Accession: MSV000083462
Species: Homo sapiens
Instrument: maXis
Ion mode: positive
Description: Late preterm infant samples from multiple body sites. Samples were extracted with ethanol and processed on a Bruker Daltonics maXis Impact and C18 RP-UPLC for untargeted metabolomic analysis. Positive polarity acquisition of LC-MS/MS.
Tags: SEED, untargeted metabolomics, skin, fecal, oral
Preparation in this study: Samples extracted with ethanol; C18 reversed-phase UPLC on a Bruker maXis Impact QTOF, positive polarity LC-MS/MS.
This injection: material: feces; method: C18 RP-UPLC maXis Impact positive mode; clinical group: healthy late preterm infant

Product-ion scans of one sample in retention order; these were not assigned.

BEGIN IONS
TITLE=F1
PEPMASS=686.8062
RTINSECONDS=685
99.0808 56
117.0906 78
157.1219 40
203.0938 48
233.1742 38
380.2463 44
389.2532 79
409.2700 72
438.2858 74
447.2930 79
467.3069 59
496.3365 62
505.3350 79
563.3767 45
621.4169 72
679.4619 93
680.4706 37
686.8057 999
END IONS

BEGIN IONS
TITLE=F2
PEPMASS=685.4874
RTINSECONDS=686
117.0924 539
175.1330 556
203.0935 294
380.2471 493
389.2523 458
409.2695 665
429.2842 306
438.2912 491
438.7901 367
447.2941 999
448.2928 293
467.3133 471
467.8159 338
505.3398 573
525.3549 390
563.3786 519
621.4178 679
679.4662 600
END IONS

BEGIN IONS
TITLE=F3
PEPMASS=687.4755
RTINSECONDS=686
117.0901 108
186.1263 64
380.2487 118
389.2505 125
409.2667 113
438.2895 191
438.7950 64
447.2922 162
467.3094 79
467.8169 70
496.3300 88
505.3351 112
525.3510 94
563.3810 117
621.4261 93
679.4614 125
680.4671 68
687.4749 999
END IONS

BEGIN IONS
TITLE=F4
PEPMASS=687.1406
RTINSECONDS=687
117.0911 58
371.2416 43
380.2499 63
389.2534 105
409.2711 72
438.2895 73
447.2943 89
467.3112 70
467.8097 45
496.3343 67
505.3366 79
525.3546 53
554.3729 41
563.3765 74
621.4189 79
679.4601 88
680.4657 45
687.1409 999
END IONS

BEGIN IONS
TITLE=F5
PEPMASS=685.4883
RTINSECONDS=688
117.0909 990
175.1331 827
186.1234 460
232.1128 398
233.1736 393
380.2472 453
389.2526 990
409.2689 459
438.2905 736
438.7912 517
447.2929 935
467.3105 819
496.3329 761
505.3358 858
525.3517 506
563.3798 738
621.4208 860
679.4595 999
END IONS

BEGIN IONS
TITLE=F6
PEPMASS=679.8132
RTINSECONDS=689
117.0914 436
175.1331 281
186.1250 190
337.1068 619
365.1360 999
366.1410 322
380.2484 317
389.2512 398
409.2708 276
438.2888 289
438.7942 197
447.2933 379
467.3105 220
496.3322 227
505.3398 343
525.3563 204
563.3834 272
621.4155 181
END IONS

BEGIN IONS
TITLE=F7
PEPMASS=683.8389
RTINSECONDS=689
117.0921 738
175.1327 468
186.1245 397
313.2017 340
380.2482 515
389.2506 760
409.2712 721
438.2908 579
447.2937 999
467.3104 798
467.8111 360
496.3313 454
505.3362 869
525.3535 522
563.3768 675
621.4199 945
679.4641 707
680.4625 360
END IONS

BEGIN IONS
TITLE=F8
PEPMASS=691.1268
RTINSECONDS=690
174.0734 75
203.0955 68
232.1118 77
249.0630 80
261.1374 76
290.1557 76
347.1375 61
365.1417 66
447.2919 68
563.3802 81
621.4208 92
679.4603 121
680.4651 61
687.1417 212
687.4717 954
687.8072 999
688.1435 474
688.4777 133
END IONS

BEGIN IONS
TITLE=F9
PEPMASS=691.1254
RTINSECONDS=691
174.0702 71
175.0697 62
203.0925 82
232.1149 82
249.0633 65
261.1348 85
365.1486 67
481.2318 80
563.3801 65
597.3222 59
621.4205 62
655.3576 65
679.4601 61
687.1443 138
687.4750 999
687.8099 831
688.1443 410
688.4765 100
END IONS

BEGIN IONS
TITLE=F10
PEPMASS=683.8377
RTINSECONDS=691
117.0909 697
157.1209 314
175.1330 501
186.1249 493
371.2418 379
380.2451 551
389.2528 602
409.2666 815
438.2925 733
447.2971 808
467.3130 608
467.8110 370
496.3311 681
505.3345 999
554.3828 395
563.3768 600
621.4185 631
679.4651 818
END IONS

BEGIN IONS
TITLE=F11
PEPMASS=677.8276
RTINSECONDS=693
117.0923 301
157.1240 164
175.1343 227
186.1236 290
337.1056 489
338.1080 173
365.1363 999
366.1406 308
380.2450 330
389.2526 239
409.2678 395
438.2885 413
447.2925 399
467.3103 310
496.3330 266
505.3367 387
525.8575 161
621.4235 183
END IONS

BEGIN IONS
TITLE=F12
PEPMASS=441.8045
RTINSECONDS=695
259.0330 999
315.0935 779
389.1687 981
439.5077 737
END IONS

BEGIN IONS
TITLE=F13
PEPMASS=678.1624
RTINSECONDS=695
117.0912 280
175.1348 238
313.1971 156
337.1073 454
365.1366 999
366.1385 150
380.2497 184
389.2533 178
409.2672 289
438.2885 240
447.2950 337
467.3126 238
467.8127 148
496.3313 168
505.3324 239
525.3561 167
563.3784 157
621.4168 133
END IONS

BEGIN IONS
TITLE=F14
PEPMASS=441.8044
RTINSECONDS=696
117.9603 363
179.0668 305
264.2686 392
315.1045 367
389.1707 999
439.5097 298
END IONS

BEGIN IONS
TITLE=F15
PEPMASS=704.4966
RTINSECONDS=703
99.0823 118
117.0906 189
365.1376 999
366.1392 159
380.2466 202
389.2507 180
409.2729 237
438.2939 130
438.7860 157
447.2896 179
467.3032 182
467.8184 126
496.3234 107
505.3344 191
525.3579 163
563.3788 134
621.4135 141
679.4579 258
END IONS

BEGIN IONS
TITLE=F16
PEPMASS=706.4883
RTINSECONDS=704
99.0801 40
351.2307 45
365.1363 300
366.1414 57
380.2478 51
409.2728 69
438.2890 73
438.7932 46
447.2912 93
467.3122 44
496.8376 41
505.3348 75
525.3539 53
525.8552 41
563.3807 68
621.4206 54
679.4573 36
706.4887 999
END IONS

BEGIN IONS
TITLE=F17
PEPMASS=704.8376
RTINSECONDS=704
117.0916 277
175.1334 180
186.1252 148
365.1378 999
366.1384 193
380.2491 193
389.2486 163
409.2684 271
438.2909 195
438.7878 133
447.2949 121
467.3105 209
496.3280 178
496.8354 115
505.3384 149
525.3485 122
621.4181 167
679.4658 156
END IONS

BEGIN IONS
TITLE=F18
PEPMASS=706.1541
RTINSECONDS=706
117.0912 59
175.1328 61
233.1770 40
365.1351 225
380.2439 43
389.2507 67
409.2686 64
438.2907 74
447.2938 81
467.3092 78
467.8111 40
496.3334 77
505.3394 69
525.8609 41
563.3772 57
621.4219 70
679.4628 93
706.1530 999
END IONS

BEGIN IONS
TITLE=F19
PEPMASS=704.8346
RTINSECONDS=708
117.0921 342
175.1320 254
313.1984 229
351.2253 245
365.1374 999
380.2444 371
389.2523 483
409.2704 435
438.2889 486
447.2910 634
467.3129 390
496.3299 463
505.3358 448
525.3519 294
563.3777 463
621.4221 626
679.4629 442
680.4634 273
END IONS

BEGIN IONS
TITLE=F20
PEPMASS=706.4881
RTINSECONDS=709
117.0919 39
186.1249 43
365.1370 116
380.2443 47
389.2534 54
409.2698 72
438.2890 76
438.7928 33
447.2939 71
467.3096 56
496.3293 56
505.3362 61
525.3529 52
525.8507 37
563.3723 60
621.4201 56
679.4634 75
706.4872 999
END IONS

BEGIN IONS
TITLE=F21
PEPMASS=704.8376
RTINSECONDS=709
117.0919 489
175.1321 388
365.1374 999
380.2468 530
389.2502 430
409.2677 359
438.2882 562
438.7873 257
447.2930 558
467.3077 525
467.8110 413
496.3300 382
505.3367 464
525.3527 331
554.3725 281
563.3800 470
621.4196 431
679.4601 606
END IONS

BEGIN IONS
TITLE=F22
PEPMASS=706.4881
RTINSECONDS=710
117.0913 50
175.1335 32
365.1371 104
380.2477 57
389.2524 63
409.2679 70
409.7724 35
438.2897 71
447.2923 71
467.3099 56
496.3299 68
505.3343 56
525.3511 65
563.3727 39
621.4203 61
679.4619 69
680.4621 32
706.4878 999
END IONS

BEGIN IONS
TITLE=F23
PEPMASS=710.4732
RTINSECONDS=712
174.0742 26
175.1315 27
203.0946 35
232.1176 28
307.1034 30
365.1369 170
366.1409 66
505.3326 28
563.3804 27
597.3115 37
706.1497 33
706.4885 170
706.7108 27
706.8218 999
707.1564 663
707.4897 341
707.8233 96
708.1617 39
END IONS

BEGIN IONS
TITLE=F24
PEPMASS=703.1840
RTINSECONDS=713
117.0912 715
186.1240 512
233.1752 495
365.1387 668
380.2484 927
389.2513 902
409.2676 882
438.2917 886
438.7883 652
447.2928 840
467.3118 937
467.8103 513
496.3318 699
505.3325 720
525.3507 722
563.3753 967
621.4218 729
679.4619 999
END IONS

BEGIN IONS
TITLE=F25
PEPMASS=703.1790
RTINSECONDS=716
117.0909 471
157.1230 365
175.1340 520
365.1358 715
380.2460 618
389.2505 817
409.2681 945
438.2865 854
447.2937 999
467.3112 837
467.8110 468
496.3283 719
496.8317 381
505.3358 725
525.3534 608
563.3775 580
621.4199 502
679.4651 807
END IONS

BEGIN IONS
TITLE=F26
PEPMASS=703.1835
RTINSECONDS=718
117.0918 714
175.1326 673
365.1361 702
380.2479 896
389.2513 836
409.2673 813
438.2882 920
438.7906 467
447.2918 999
467.3103 991
467.8139 544
496.3299 655
505.3344 725
525.3528 605
554.3715 611
563.3780 663
621.4197 704
679.4632 984
END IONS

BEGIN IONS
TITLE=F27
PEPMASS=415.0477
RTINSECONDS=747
105.0332 435
106.0389 57
149.0596 999
150.0639 88
150.9825 126
168.9940 54
194.9735 39
195.0108 85
212.9843 154
213.9843 44
220.9876 62
230.9978 48
238.9997 176
257.0122 63
265.0150 54
283.0258 269
284.0285 61
415.0468 58
END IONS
